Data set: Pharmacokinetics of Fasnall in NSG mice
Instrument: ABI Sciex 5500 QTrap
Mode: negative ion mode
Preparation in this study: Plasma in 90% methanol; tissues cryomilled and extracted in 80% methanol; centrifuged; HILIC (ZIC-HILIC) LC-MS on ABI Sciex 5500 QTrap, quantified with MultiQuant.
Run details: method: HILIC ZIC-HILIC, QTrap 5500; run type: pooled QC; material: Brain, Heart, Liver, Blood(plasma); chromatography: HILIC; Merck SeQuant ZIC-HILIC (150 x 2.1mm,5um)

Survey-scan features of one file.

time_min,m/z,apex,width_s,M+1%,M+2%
1.37,255.230,2.4e4,18,-,-
1.37,253.217,1.7e3,14,-,-
1.48,143.108,3.3e4,15,-,-
1.48,227.202,4.8e3,14,-,-
1.68,93.035,3.9e5,11,-,-
1.68,195.045,3.4e5,9,-,-
1.68,269.249,5.7e3,12,-,-
2.60,88.052,1.6e5,8,-,-
2.66,73.030,2.3e4,119,-,-
2.66,227.202,2.0e3,16,-,-
3.03,87.009,2.2e4,16,-,-
3.13,44.998,1.4e6,124,-,-
3.26,59.015,7.6e4,46,-,-
3.30,62.033,3.3e6,76,-,-
3.33,59.014,6.3e5,76,-,-
3.72,147.045,8.8e5,14,-,-
3.96,71.014,1.8e2,11,-,-
4.68,78.960,8.8e1,9,-,-
4.79,120.012,5.0e3,10,-,-
5.42,120.012,1.2e4,10,-,-
5.56,78.960,2.4e2,34,-,-
5.64,120.012,4.0e4,10,-,-
5.70,99.009,1.7e3,19,-,-
5.73,79.957,8.9e3,9,-,-
6.19,102.056,5.5e5,11,-,-
6.19,128.035,1.6e5,10,-,-
6.29,120.012,5.7e4,7,-,-
6.32,79.957,6.3e3,15,-,-
6.44,88.040,3.6e5,9,-,-
6.44,115.004,8.7e4,13,-,-
6.54,128.035,7.8e4,15,-,-
6.66,73.033,1.0e4,19,-,-
6.66,79.957,2.2e3,29,-,-
6.75,115.004,8.4e3,24,-,-
6.85,71.014,5.4e3,16,-,-
7.08,120.012,2.4e5,8,-,-
7.11,74.007,7.4e4,16,-,-
7.15,120.012,2.2e5,18,-,-
7.28,115.004,9.0e3,10,-,-
7.32,120.012,7.8e4,8,-,-
7.38,120.012,3.7e4,25,-,-
7.41,115.004,8.7e3,50,-,-
8.13,111.009,1.6e4,21,-,-
8.13,173.009,1.9e3,16,-,-
8.21,71.014,5.4e3,23,-,-
8.47,111.009,3.6e4,53,-,-
8.53,71.014,4.1e3,20,-,-
8.61,115.004,5.4e3,17,-,-
9.81,87.009,1.9e3,94,-,-
11.31,173.009,4.7e3,179,-,-
